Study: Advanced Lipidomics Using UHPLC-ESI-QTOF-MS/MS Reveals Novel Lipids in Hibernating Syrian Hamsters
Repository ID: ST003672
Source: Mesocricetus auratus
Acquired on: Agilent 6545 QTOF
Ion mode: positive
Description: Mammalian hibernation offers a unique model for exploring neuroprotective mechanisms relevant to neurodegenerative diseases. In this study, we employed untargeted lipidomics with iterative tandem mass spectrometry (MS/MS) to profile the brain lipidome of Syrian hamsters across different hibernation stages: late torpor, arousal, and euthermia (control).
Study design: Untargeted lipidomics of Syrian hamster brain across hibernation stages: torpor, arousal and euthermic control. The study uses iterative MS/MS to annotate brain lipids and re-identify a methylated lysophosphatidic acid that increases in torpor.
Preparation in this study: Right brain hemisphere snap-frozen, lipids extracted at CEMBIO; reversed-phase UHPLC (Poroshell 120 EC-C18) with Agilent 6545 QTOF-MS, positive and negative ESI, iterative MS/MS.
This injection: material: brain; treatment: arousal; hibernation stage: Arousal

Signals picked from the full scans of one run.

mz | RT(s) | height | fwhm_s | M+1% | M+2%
1112.904 | 792 | 7.0e2 | 7 | - | -
415.271 | 792 | 6.5e2 | 8 | - | -
485.439 | 792 | 5.3e2 | 17 | - | -
251.185 | 792 | 4.9e2 | 15 | - | -
693.686 | 793 | 4.0e3 | 21 | 53 | -
531.407 | 793 | 9.8e2 | 302 | - | -
787.620 | 793 | 8.5e2 | 5 | 73 | -
652.654 | 793 | 7.2e2 | 18 | - | -
907.841 | 793 | 6.8e2 | 10 | - | -
621.519 | 793 | 6.7e2 | 36 | - | -
705.015 | 793 | 6.4e2 | 20 | - | -
221.117 | 793 | 5.8e2 | 16 | - | -
469.316 | 793 | 5.6e2 | 28 | - | -
356.332 | 793 | 5.4e2 | 11 | - | -
150.127 | 793 | 5.2e2 | 9 | - | -
240.154 | 793 | 5.2e2 | 12 | - | -
358.367 | 793 | 5.1e2 | 10 | - | -
766.692 | 794 | 2.0e3 | 9 | - | -
875.694 | 794 | 1.4e3 | 13 | 44 | -
891.668 | 794 | 1.1e3 | 12 | 53 | -
771.647 | 794 | 7.9e2 | 16 | - | -
436.386 | 794 | 6.0e2 | 11 | - | -
457.289 | 794 | 5.2e2 | 15 | - | -
556.442 | 795 | 3.2e3 | 448 | - | -
877.844 | 795 | 2.1e3 | 7 | 54 | -
870.739 | 795 | 1.9e3 | 13 | 72 | 39
110.084 | 795 | 1.2e3 | 34 | - | -
635.634 | 795 | 7.1e2 | 18 | - | -
949.884 | 795 | 6.3e2 | 30 | - | -
383.028 | 795 | 5.8e2 | 8 | - | -
465.332 | 795 | 5.7e2 | 30 | - | -
792.708 | 796 | 3.2e3 | 8 | 53 | -
1086.888 | 796 | 1.1e3 | 10 | 104 | -
813.637 | 796 | 1.0e3 | 14 | 54 | -
697.652 | 796 | 7.3e2 | 61 | - | -
192.138 | 796 | 6.5e2 | 10 | - | -
689.020 | 796 | 6.5e2 | 25 | - | -
151.123 | 796 | 5.2e2 | 20 | - | -
613.477 | 796 | 5.0e2 | 47 | - | -
901.646 | 797 | 4.2e3 | 5 | 56 | -
385.178 | 797 | 1.3e3 | 354 | - | -
797.662 | 797 | 1.1e3 | 14 | 62 | -
790.587 | 797 | 5.3e2 | 31 | - | -
818.723 | 798 | 1.5e3 | 12 | - | -
128.125 | 798 | 1.2e3 | 13 | - | -
392.989 | 798 | 9.4e2 | 121 | - | -
839.651 | 798 | 6.6e2 | 9 | - | -
355.033 | 798 | 5.9e2 | 16 | - | -
165.138 | 798 | 5.7e2 | 9 | - | -
138.091 | 798 | 5.1e2 | 9 | - | -
1613.452 | 799 | 4.0e3 | 5 | 142 | -
1573.426 | 799 | 1.7e3 | 5 | 120 | -
937.796 | 799 | 1.6e3 | 10 | 67 | -
885.763 | 799 | 1.5e3 | 16 | - | -
695.671 | 799 | 1.5e3 | 19 | - | -
1572.426 | 799 | 1.0e3 | 4 | - | -
935.838 | 799 | 9.3e2 | 41 | 82 | -
696.661 | 799 | 8.5e2 | 10 | - | -
393.298 | 799 | 8.2e2 | 216 | - | -
823.678 | 799 | 7.8e2 | 11 | - | -
760.580 | 799 | 6.4e2 | 12 | - | -
108.081 | 799 | 5.9e2 | 15 | - | -
101.060 | 799 | 5.5e2 | 11 | - | -
415.273 | 799 | 5.3e2 | 10 | - | -
550.628 | 799 | 4.8e2 | 21 | - | -
399.022 | 800 | 9.9e2 | 340 | - | -
1032.835 | 800 | 7.6e2 | 8 | - | -
905.684 | 800 | 7.6e2 | 20 | - | -
882.977 | 800 | 6.7e2 | 286 | - | -
889.711 | 800 | 5.8e2 | 14 | - | -
484.385 | 800 | 5.4e2 | 14 | - | -
525.014 | 800 | 5.3e2 | 21 | - | -
766.775 | 801 | 2.2e3 | 9 | 51 | -
810.801 | 801 | 1.7e3 | 7 | 54 | -
775.622 | 801 | 9.2e2 | 12 | - | -
645.497 | 801 | 8.1e2 | 334 | - | -
1006.957 | 801 | 7.7e2 | 38 | - | -
212.201 | 801 | 7.4e2 | 67 | - | -
760.651 | 801 | 6.8e2 | 13 | - | -
381.340 | 801 | 6.3e2 | 8 | - | -
639.002 | 801 | 5.9e2 | 17 | - | -
296.294 | 801 | 5.8e2 | 10 | - | -
774.731 | 801 | 5.3e2 | 5 | - | -
776.571 | 801 | 5.2e2 | 8 | - | -
286.960 | 801 | 4.9e2 | 17 | - | -
754.692 | 802 | 2.7e3 | 14 | 54 | -
749.641 | 802 | 1.1e3 | 6 | 68 | -
708.710 | 802 | 9.9e2 | 20 | 55 | -
862.833 | 802 | 6.3e2 | 4 | - | -
879.812 | 802 | 5.7e2 | 23 | - | -
392.355 | 802 | 5.1e2 | 11 | - | -
365.105 | 803 | 6.4e2 | 71 | - | -
477.368 | 803 | 6.3e2 | 55 | - | -
964.920 | 803 | 5.7e2 | 13 | - | -
904.891 | 804 | 2.0e3 | 9 | 49 | -
1005.952 | 804 | 9.9e2 | 15 | - | -
785.662 | 804 | 9.0e2 | 14 | 63 | -
886.767 | 804 | 8.7e2 | 15 | - | -
465.388 | 804 | 8.4e2 | 56 | - | -
880.800 | 804 | 7.9e2 | 10 | 86 | -
